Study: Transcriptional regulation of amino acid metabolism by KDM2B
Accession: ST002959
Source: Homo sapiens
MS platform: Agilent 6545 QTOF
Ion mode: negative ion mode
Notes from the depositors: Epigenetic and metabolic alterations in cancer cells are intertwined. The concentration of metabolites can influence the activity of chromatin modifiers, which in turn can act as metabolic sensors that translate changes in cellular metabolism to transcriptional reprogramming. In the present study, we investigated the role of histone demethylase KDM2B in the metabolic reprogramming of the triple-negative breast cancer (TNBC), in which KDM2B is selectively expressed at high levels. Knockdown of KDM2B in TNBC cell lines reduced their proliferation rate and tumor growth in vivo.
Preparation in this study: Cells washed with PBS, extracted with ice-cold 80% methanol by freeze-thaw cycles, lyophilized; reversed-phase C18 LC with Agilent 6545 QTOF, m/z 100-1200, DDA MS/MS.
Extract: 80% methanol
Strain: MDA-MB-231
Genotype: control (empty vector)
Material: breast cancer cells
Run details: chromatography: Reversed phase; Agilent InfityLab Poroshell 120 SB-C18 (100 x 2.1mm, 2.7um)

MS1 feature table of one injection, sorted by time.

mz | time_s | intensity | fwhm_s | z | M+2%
294.120 | 271 | 7.1e4 | 5 | - | -
193.815 | 271 | 6.6e4 | 31 | - | -
290.105 | 271 | 6.5e4 | 4 | - | -
306.992 | 271 | 6.3e4 | 4 | - | -
226.088 | 271 | 6.2e4 | 5 | - | -
314.135 | 271 | 5.8e4 | 4 | - | -
308.099 | 271 | 5.4e4 | 6 | - | -
490.126 | 271 | 5.0e4 | 3 | - | -
322.095 | 271 | 4.9e4 | 4 | - | -
470.200 | 271 | 4.7e4 | 3 | - | -
521.166 | 271 | 4.5e4 | 3 | - | -
272.023 | 271 | 4.4e4 | 5 | - | -
358.093 | 271 | 4.3e4 | 4 | - | -
376.950 | 271 | 4.3e4 | 5 | - | -
463.211 | 271 | 4.0e4 | 3 | - | -
127.000 | 271 | 3.9e4 | 15 | - | -
364.034 | 271 | 3.9e4 | 5 | - | -
357.114 | 271 | 3.6e4 | 4 | - | -
495.173 | 271 | 3.5e4 | 3 | - | -
276.062 | 272 | 1.7e5 | 5 | 1 | 37
344.147 | 272 | 1.4e5 | 4 | 1 | -
201.802 | 272 | 1.3e5 | 52 | - | -
317.020 | 272 | 8.5e4 | 5 | - | -
652.211 | 272 | 5.0e4 | 4 | - | -
403.945 | 272 | 4.5e4 | 5 | - | -
408.935 | 272 | 3.8e4 | 5 | - | -
464.225 | 273 | 1.4e5 | 3 | 1 | -
331.117 | 273 | 5.9e4 | 5 | - | -
475.151 | 273 | 4.9e4 | 5 | - | -
227.103 | 274 | 1.6e5 | 4 | 1 | -
93.006 | 274 | 8.6e4 | 301 | - | -
372.141 | 274 | 5.4e4 | 6 | 1 | -
130.086 | 274 | 5.0e4 | 3 | - | -
360.087 | 275 | 3.7e4 | 4 | - | -
146.026 | 276 | 6.3e4 | 25 | - | -
231.931 | 277 | 5.1e4 | 55 | - | -
279.084 | 277 | 9.1e4 | 4 | 1 | -
541.161 | 277 | 4.8e4 | 4 | 1 | -
380.183 | 278 | 1.9e5 | 4 | 1 | -
103.039 | 279 | 7.7e4 | 3 | - | -
204.017 | 279 | 1.4e5 | 61 | - | -
220.098 | 279 | 8.3e4 | 4 | - | -
185.056 | 280 | 1.4e5 | 7 | - | -
306.076 | 280 | 9.0e4 | 3 | - | -
267.021 | 280 | 5.0e4 | 5 | - | -
149.023 | 280 | 3.5e4 | 12 | - | -
161.045 | 280 | 1.2e5 | 3 | - | -
357.089 | 280 | 1.1e5 | 5 | 1 | -
197.056 | 280 | 8.8e4 | 5 | 1 | -
194.035 | 282 | 2.4e5 | 218 | - | -
359.092 | 282 | 1.2e5 | 4 | 1 | -
303.065 | 282 | 1.0e5 | 4 | - | -
229.156 | 282 | 5.3e4 | 3 | - | -
364.152 | 283 | 6.4e4 | 4 | 1 | -
233.096 | 284 | 2.5e5 | 4 | - | -
127.039 | 284 | 9.8e4 | 5 | - | -
481.108 | 284 | 5.6e4 | 4 | 1 | -
536.237 | 284 | 3.5e4 | 3 | 1 | -
205.839 | 284 | 7.0e4 | 26 | - | -
231.879 | 284 | 5.1e4 | 6 | - | -
191.036 | 285 | 3.8e4 | 4 | - | -
206.048 | 285 | 3.7e4 | 4 | - | -
229.882 | 286 | 6.3e4 | 25 | - | -
177.844 | 287 | 5.9e4 | 25 | - | -
161.025 | 287 | 1.1e5 | 47 | - | -
221.851 | 288 | 1.1e5 | 24 | 1 | 97
204.087 | 289 | 2.7e5 | 3 | - | -
179.841 | 289 | 5.9e4 | 25 | - | -
149.027 | 289 | 5.0e4 | 3 | - | -
454.645 | 289 | 4.1e4 | 6 | 2 | -
380.146 | 290 | 5.9e4 | 5 | 1 | -
164.024 | 290 | 4.6e4 | 133 | - | -
196.035 | 290 | 4.5e4 | 150 | - | -
822.403 | 290 | 5.1e4 | 4 | 1 | 13
432.108 | 291 | 7.8e4 | 11 | 1 | -
259.048 | 291 | 5.8e4 | 22 | - | -
305.081 | 292 | 1.6e5 | 4 | - | -
287.081 | 292 | 3.6e4 | 4 | - | -
258.146 | 292 | 2.1e5 | 4 | - | -
309.113 | 293 | 1.3e5 | 4 | 1 | -
381.131 | 293 | 5.3e4 | 3 | - | -
385.257 | 293 | 5.2e4 | 4 | - | -
249.021 | 293 | 5.0e4 | 25 | - | -
295.097 | 293 | 2.5e5 | 4 | 1 | 4
314.092 | 293 | 4.2e4 | 3 | - | -
160.841 | 294 | 1.6e5 | 65 | - | -
162.838 | 294 | 1.5e5 | 28 | - | -
382.101 | 294 | 1.3e5 | 4 | 1 | -
502.252 | 294 | 7.9e4 | 4 | 1 | -
102.955 | 294 | 7.6e4 | 19 | - | -
241.011 | 294 | 6.6e4 | 79 | - | -
355.097 | 294 | 4.4e4 | 4 | 1 | -
232.064 | 295 | 6.7e4 | 5 | - | -
390.135 | 296 | 4.8e4 | 5 | 1 | -
204.017 | 296 | 1.6e5 | 8 | - | -
491.183 | 297 | 6.1e4 | 5 | 1 | -
170.832 | 297 | 5.1e4 | 28 | - | -
168.835 | 298 | 3.6e4 | 30 | - | -
187.060 | 299 | 1.3e5 | 6 | - | -
421.173 | 299 | 5.3e4 | 4 | 1 | -
585.327 | 299 | 4.5e4 | 4 | 1 | -
434.214 | 299 | 4.2e4 | 4 | 1 | -
234.026 | 300 | 7.9e4 | 63 | - | -
235.022 | 300 | 6.7e4 | 24 | - | -
243.045 | 301 | 3.3e5 | 4 | 1 | -
429.154 | 301 | 1.5e5 | 4 | 1 | -
365.136 | 301 | 1.4e5 | 5 | 1 | -
188.022 | 301 | 5.9e4 | 35 | - | -
287.045 | 301 | 5.0e4 | 5 | - | -
394.010 | 301 | 4.6e4 | 5 | 1 | -
142.065 | 301 | 4.0e4 | 4 | - | -
267.010 | 301 | 3.8e4 | 36 | - | -
292.131 | 301 | 3.2e5 | 4 | 1 | -
261.042 | 301 | 3.0e5 | 8 | - | -
349.014 | 301 | 1.6e5 | 5 | 1 | 8
333.040 | 301 | 1.2e5 | 5 | 1 | -
231.087 | 301 | 1.1e5 | 69 | - | -
301.060 | 301 | 9.1e4 | 4 | - | -
190.018 | 301 | 8.6e4 | 5 | - | -
220.029 | 301 | 7.6e4 | 57 | - | -
202.038 | 301 | 7.4e4 | 162 | - | -
248.041 | 301 | 5.5e4 | 2 | - | -
507.096 | 301 | 5.0e4 | 3 | 1 | -
443.149 | 301 | 4.9e4 | 3 | - | -
357.022 | 301 | 4.8e4 | 5 | 1 | 15
611.263 | 301 | 4.3e4 | 3 | 1 | -
232.047 | 301 | 3.9e4 | 6 | - | -
491.126 | 301 | 3.8e4 | 3 | - | -
118.050 | 301 | 3.7e4 | 105 | - | -
221.093 | 302 | 1.0e5 | 3 | - | -
127.039 | 302 | 4.1e4 | 4 | - | -
288.062 | 302 | 3.6e4 | 83 | - | -
337.104 | 303 | 4.1e4 | 4 | - | -
146.026 | 304 | 5.0e4 | 47 | - | -
171.065 | 304 | 4.2e4 | 50 | - | -
316.151 | 305 | 1.0e5 | 4 | - | -
364.152 | 305 | 8.8e4 | 4 | - | -
401.169 | 305 | 7.3e4 | 4 | 1 | -
291.102 | 305 | 6.6e4 | 4 | - | -
268.083 | 305 | 5.0e4 | 4 | - | -
317.136 | 306 | 7.4e4 | 4 | 1 | -
293.151 | 307 | 1.4e5 | 4 | 1 | -
223.848 | 308 | 9.3e4 | 29 | - | -
271.048 | 308 | 4.5e4 | 60 | - | -
130.050 | 308 | 4.3e4 | 51 | - | -
228.885 | 308 | 3.5e4 | 30 | - | -
201.802 | 308 | 5.6e4 | 31 | - | -
229.156 | 309 | 1.2e5 | 4 | 1 | -
249.021 | 309 | 5.3e4 | 4 | - | -
221.851 | 309 | 9.6e4 | 30 | - | -
179.841 | 309 | 5.5e4 | 29 | - | -
229.882 | 310 | 6.1e4 | 74 | - | -
177.844 | 310 | 5.5e4 | 30 | - | -
390.134 | 311 | 4.7e4 | 4 | 1 | -
178.977 | 311 | 3.9e4 | 5 | - | -
171.011 | 312 | 8.8e4 | 4 | - | -
249.038 | 312 | 6.6e4 | 2 | - | -
232.064 | 312 | 5.0e4 | 8 | - | -
190.001 | 312 | 5.2e4 | 13 | - | -
179.000 | 312 | 4.1e4 | 4 | - | -
345.179 | 313 | 1.3e5 | 4 | 1 | -
102.955 | 313 | 7.9e4 | 27 | - | -
355.097 | 313 | 6.0e4 | 9 | - | -
309.113 | 314 | 1.2e5 | 4 | 1 | -
318.167 | 315 | 1.0e5 | 4 | - | -
272.162 | 315 | 3.8e4 | 4 | - | -
504.214 | 316 | 8.9e4 | 4 | 1 | -
158.081 | 316 | 7.4e4 | 6 | - | -
205.839 | 316 | 5.8e4 | 30 | - | -
319.097 | 317 | 8.5e4 | 4 | 1 | -
127.039 | 317 | 4.5e4 | 7 | - | -
227.103 | 318 | 1.3e5 | 4 | 1 | -
99.044 | 318 | 1.1e5 | 3 | - | -
382.108 | 319 | 4.3e4 | 5 | 1 | -
188.038 | 321 | 1.3e5 | 4 | - | -
352.893 | 321 | 6.5e4 | 4 | 1 | 35
350.896 | 322 | 8.0e4 | 4 | - | -
302.136 | 322 | 6.0e4 | 4 | - | -
142.050 | 322 | 5.3e4 | 5 | - | -
226.031 | 322 | 5.3e4 | 4 | - | -
258.042 | 322 | 4.1e4 | 4 | - | -
329.091 | 322 | 3.7e4 | 4 | - | -
148.043 | 322 | 3.8e4 | 2 | - | -
168.835 | 323 | 4.5e4 | 158 | - | -
422.193 | 324 | 1.7e5 | 4 | 1 | 5
542.262 | 324 | 5.2e4 | 4 | 1 | -
198.936 | 325 | 2.0e5 | 322 | - | -
291.100 | 326 | 1.3e5 | 5 | - | -
801.351 | 326 | 5.4e4 | 4 | 2 | -
411.190 | 328 | 1.2e5 | 6 | 1 | -
178.977 | 328 | 4.1e4 | 43 | - | -
222.077 | 328 | 4.1e4 | 5 | - | -
300.193 | 328 | 3.9e4 | 4 | 1 | -
330.168 | 328 | 9.8e4 | 5 | 1 | -
130.050 | 330 | 3.9e4 | 7 | - | -
365.136 | 331 | 6.9e4 | 4 | 1 | -
275.104 | 331 | 3.8e4 | 3 | - | -
157.050 | 331 | 1.7e5 | 9 | - | -
251.113 | 331 | 3.5e4 | 4 | - | -
130.016 | 332 | 3.8e4 | 23 | - | -
144.065 | 333 | 1.8e5 | 5 | - | -
158.081 | 334 | 2.7e5 | 5 | - | -
98.060 | 334 | 1.4e5 | 4 | - | -
300.904 | 334 | 1.3e5 | 5 | 1 | 65
178.034 | 334 | 7.2e4 | 4 | - | -
171.065 | 334 | 5.9e4 | 93 | - | -
388.173 | 334 | 4.9e4 | 5 | 1 | -
235.022 | 335 | 6.1e4 | 31 | - | -
265.133 | 336 | 1.0e5 | 4 | 1 | -
296.082 | 336 | 1.0e5 | 4 | - | -
267.081 | 337 | 1.3e5 | 4 | 1 | -
427.140 | 338 | 5.9e4 | 3 | 1 | -
144.034 | 338 | 5.7e4 | 2 | - | -
215.056 | 338 | 4.2e4 | 7 | - | -
158.978 | 339 | 9.3e4 | 19 | - | -
176.024 | 340 | 9.1e4 | 41 | - | -
293.151 | 340 | 7.6e4 | 4 | 1 | -
427.124 | 341 | 7.3e4 | 5 | 2 | -
252.088 | 341 | 5.3e4 | 4 | - | -
144.065 | 342 | 1.8e5 | 5 | - | -
500.206 | 343 | 6.6e4 | 4 | 2 | -
491.645 | 344 | 6.2e4 | 5 | 2 | -
99.007 | 344 | 6.1e4 | 251 | - | -
615.209 | 345 | 4.8e4 | 4 | 1 | -
516.177 | 346 | 6.8e4 | 4 | 1 | -
257.049 | 346 | 3.6e4 | 76 | - | -
419.242 | 346 | 5.9e4 | 4 | 1 | -
331.141 | 347 | 5.3e4 | 6 | 1 | -
197.042 | 348 | 2.5e5 | 6 | 1 | -
235.080 | 348 | 1.5e5 | 6 | - | -
147.065 | 348 | 1.1e5 | 2 | - | -
275.104 | 348 | 8.9e4 | 4 | - | -
98.023 | 348 | 6.5e4 | 336 | - | -
188.022 | 348 | 4.8e4 | 24 | - | -
274.986 | 348 | 1.2e5 | 6 | - | -
221.851 | 348 | 8.6e4 | 38 | - | -
187.014 | 348 | 8.2e4 | 5 | - | -
234.084 | 348 | 7.9e4 | 3 | - | -
144.034 | 348 | 6.0e4 | 41 | - | -
85.064 | 348 | 4.1e4 | 5 | - | -
215.092 | 349 | 4.2e4 | 7 | - | -
127.039 | 349 | 4.1e4 | 7 | - | -
233.030 | 349 | 3.7e4 | 4 | - | -
255.026 | 350 | 3.7e4 | 15 | - | -
188.092 | 350 | 1.1e5 | 4 | - | -
272.078 | 350 | 3.9e4 | 4 | - | -
333.092 | 352 | 2.8e5 | 5 | 1 | -
426.135 | 352 | 4.8e4 | 4 | - | -
233.043 | 352 | 3.6e4 | 4 | - | -
343.097 | 353 | 1.2e5 | 4 | 1 | -
245.103 | 354 | 1.3e5 | 56 | - | -
127.075 | 355 | 4.9e4 | 27 | - | -
564.178 | 355 | 3.6e4 | 4 | - | -
245.060 | 357 | 2.0e5 | 3 | - | -
220.065 | 358 | 2.5e5 | 4 | - | -
235.022 | 358 | 6.0e4 | 18 | - | -
199.072 | 358 | 5.4e4 | 5 | - | -
332.126 | 358 | 4.6e4 | 4 | - | -
275.071 | 358 | 4.0e4 | 2 | - | -
255.087 | 358 | 3.9e4 | 9 | - | -
541.161 | 359 | 4.0e4 | 4 | 1 | -
452.168 | 361 | 4.3e4 | 4 | 1 | -
187.060 | 361 | 3.9e4 | 19 | - | -
642.322 | 361 | 1.3e5 | 4 | 1 | 10
564.179 | 363 | 5.2e4 | 4 | 1 | -
331.152 | 363 | 3.5e4 | 4 | - | -
336.156 | 364 | 2.1e5 | 4 | 1 | -
422.158 | 364 | 1.4e5 | 4 | 1 | 4
245.103 | 366 | 1.4e5 | 14 | - | -
318.109 | 366 | 6.0e4 | 4 | - | -
261.042 | 366 | 3.1e5 | 37 | - | -
169.991 | 367 | 6.6e4 | 4 | - | -
126.001 | 367 | 3.9e4 | 4 | - | -
320.129 | 367 | 4.4e4 | 3 | - | -
131.034 | 368 | 7.9e4 | 19 | - | -
199.072 | 369 | 4.6e4 | 5 | - | -
293.151 | 370 | 2.4e5 | 4 | 1 | -
327.135 | 370 | 9.1e4 | 4 | 1 | -
356.183 | 372 | 1.2e5 | 4 | 1 | -
278.033 | 372 | 3.5e4 | 44 | - | -
197.042 | 373 | 2.5e5 | 6 | 1 | -
235.080 | 373 | 1.5e5 | 5 | - | -
274.986 | 373 | 9.3e4 | 6 | - | -
187.014 | 374 | 7.7e4 | 6 | - | -
411.127 | 374 | 7.3e4 | 4 | 1 | -
161.045 | 374 | 6.9e4 | 351 | - | -
293.115 | 374 | 2.3e5 | 4 | 1 | -
201.076 | 374 | 8.5e4 | 120 | - | -
203.034 | 376 | 8.8e4 | 71 | - | -
145.030 | 377 | 1.6e5 | 36 | - | -
127.000 | 377 | 3.6e4 | 4 | - | -
905.476 | 378 | 2.3e5 | 4 | 1 | 13
233.043 | 378 | 4.9e4 | 25 | - | -
219.562 | 379 | 3.0e5 | 4 | - | -
232.047 | 380 | 5.5e4 | 38 | - | -
443.171 | 381 | 4.6e4 | 3 | 1 | 31
287.125 | 382 | 8.6e4 | 4 | - | -
525.166 | 382 | 4.7e4 | 4 | 1 | -
172.097 | 383 | 3.6e4 | 4 | - | -
477.167 | 384 | 7.2e4 | 4 | 1 | -
383.052 | 384 | 5.9e4 | 124 | - | -
299.117 | 384 | 5.9e4 | 4 | 1 | -
345.133 | 384 | 3.6e4 | 4 | - | -
346.129 | 385 | 4.4e4 | 4 | 1 | -
229.072 | 385 | 3.7e4 | 47 | - | -
132.867 | 386 | 3.7e4 | 107 | - | -
164.926 | 387 | 1.1e5 | 15 | - | -
382.551 | 387 | 2.0e5 | 147 | - | -
243.087 | 388 | 6.1e4 | 54 | 1 | -
339.102 | 389 | 1.3e5 | 4 | 1 | -
190.018 | 389 | 6.0e4 | 214 | - | -
699.322 | 390 | 1.5e5 | 5 | 2 | -
390.168 | 392 | 3.5e5 | 4 | 1 | 3
784.151 | 392 | 3.1e5 | 9 | 1 | 9
500.310 | 392 | 1.8e5 | 4 | 1 | 6
302.152 | 392 | 2.8e5 | 4 | 1 | -
180.899 | 393 | 9.6e4 | 155 | - | -
362.173 | 393 | 4.8e4 | 4 | - | -
295.112 | 394 | 2.0e5 | 4 | 1 | -
136.908 | 394 | 4.1e4 | 310 | - | -
178.977 | 394 | 4.0e4 | 91 | - | -
203.020 | 394 | 8.1e4 | 11 | - | -
376.119 | 394 | 7.6e4 | 4 | 1 | -
630.787 | 396 | 2.1e5 | 5 | 2 | -
599.352 | 396 | 7.1e4 | 4 | 1 | -
356.092 | 397 | 1.0e5 | 4 | 1 | -
309.113 | 398 | 2.2e5 | 4 | 1 | -
331.140 | 398 | 5.2e4 | 33 | 1 | -
365.136 | 398 | 3.8e4 | 4 | - | -
127.000 | 399 | 4.0e4 | 77 | - | -
358.198 | 399 | 4.6e4 | 4 | - | -
247.028 | 400 | 3.5e4 | 8 | - | -
706.219 | 400 | 1.1e5 | 4 | 1 | 13
228.043 | 400 | 6.3e4 | 4 | - | -
364.188 | 400 | 4.7e4 | 4 | - | -
428.251 | 400 | 3.9e4 | 4 | 1 | -
101.023 | 402 | 1.4e5 | 282 | - | -
203.034 | 402 | 8.4e4 | 7 | - | -
130.991 | 402 | 7.3e4 | 7 | - | -
254.067 | 402 | 4.6e4 | 33 | - | -
684.376 | 402 | 4.1e4 | 5 | 2 | -
812.324 | 402 | 1.1e5 | 4 | 1 | 11
158.011 | 402 | 5.2e4 | 71 | - | -
187.006 | 403 | 3.4e5 | 5 | - | -
330.167 | 403 | 8.2e4 | 5 | - | -
316.187 | 404 | 4.3e4 | 4 | - | -
402.134 | 405 | 4.3e4 | 5 | - | -
389.187 | 405 | 3.9e4 | 4 | 1 | -
680.315 | 405 | 1.1e5 | 3 | 2 | -
279.148 | 405 | 3.6e4 | 4 | 1 | 30
170.832 | 407 | 6.8e4 | 158 | - | -
331.152 | 408 | 5.9e4 | 3 | - | -
309.113 | 409 | 2.2e5 | 4 | 1 | -
363.111 | 409 | 4.7e4 | 4 | 1 | -
334.177 | 409 | 3.6e4 | 4 | - | -
144.991 | 410 | 1.1e5 | 4 | - | -
687.327 | 410 | 7.4e4 | 4 | 2 | -
131.034 | 410 | 7.3e4 | 4 | - | -
154.013 | 410 | 3.9e4 | 6 | - | -
231.087 | 410 | 3.6e4 | 4 | - | -
162.838 | 412 | 2.5e5 | 157 | - | -
607.260 | 413 | 3.7e4 | 4 | 1 | -
243.087 | 413 | 6.1e4 | 16 | - | -
331.140 | 413 | 4.6e4 | 6 | 1 | -
330.167 | 414 | 9.9e4 | 4 | - | -
235.022 | 414 | 7.1e4 | 157 | - | -
270.025 | 414 | 7.1e4 | 5 | - | -
130.991 | 414 | 7.7e4 | 3 | - | -
247.028 | 415 | 3.5e4 | 23 | - | -
189.018 | 416 | 6.5e4 | 48 | - | -
342.168 | 416 | 4.7e4 | 7 | - | -
244.029 | 417 | 1.1e5 | 5 | - | -
487.196 | 417 | 1.1e5 | 4 | 1 | -
241.119 | 418 | 2.1e5 | 4 | 1 | -
331.152 | 418 | 6.6e4 | 4 | 1 | -
166.923 | 418 | 4.0e4 | 289 | - | -
247.046 | 418 | 3.7e4 | 6 | - | -
215.092 | 419 | 2.9e5 | 45 | - | -
472.242 | 419 | 7.3e4 | 4 | 1 | -
185.027 | 419 | 2.2e5 | 11 | 1 | -
229.108 | 419 | 1.0e5 | 39 | 1 | -
759.391 | 419 | 3.8e4 | 5 | 1 | -
193.016 | 420 | 4.6e4 | 36 | - | -
234.026 | 420 | 8.8e4 | 209 | - | -
470.262 | 422 | 3.7e4 | 4 | 1 | -
158.081 | 423 | 1.0e5 | 4 | - | -
385.246 | 423 | 8.8e4 | 4 | 1 | -
300.193 | 424 | 2.7e5 | 4 | 1 | -
505.198 | 424 | 2.6e5 | 4 | 1 | -
419.161 | 424 | 5.8e4 | 4 | 1 | -
257.103 | 424 | 6.0e4 | 93 | - | -
362.176 | 425 | 2.5e5 | 4 | 1 | 4
599.352 | 425 | 2.4e5 | 4 | 1 | 5
145.050 | 425 | 1.0e5 | 4 | - | -
764.839 | 428 | 2.6e5 | 4 | 2 | -
293.115 | 428 | 5.7e4 | 3 | - | -
343.097 | 429 | 2.6e5 | 4 | 1 | -
279.148 | 429 | 2.0e5 | 4 | 1 | 31
455.252 | 429 | 1.1e5 | 5 | 1 | -
295.112 | 429 | 6.1e4 | 4 | 1 | -
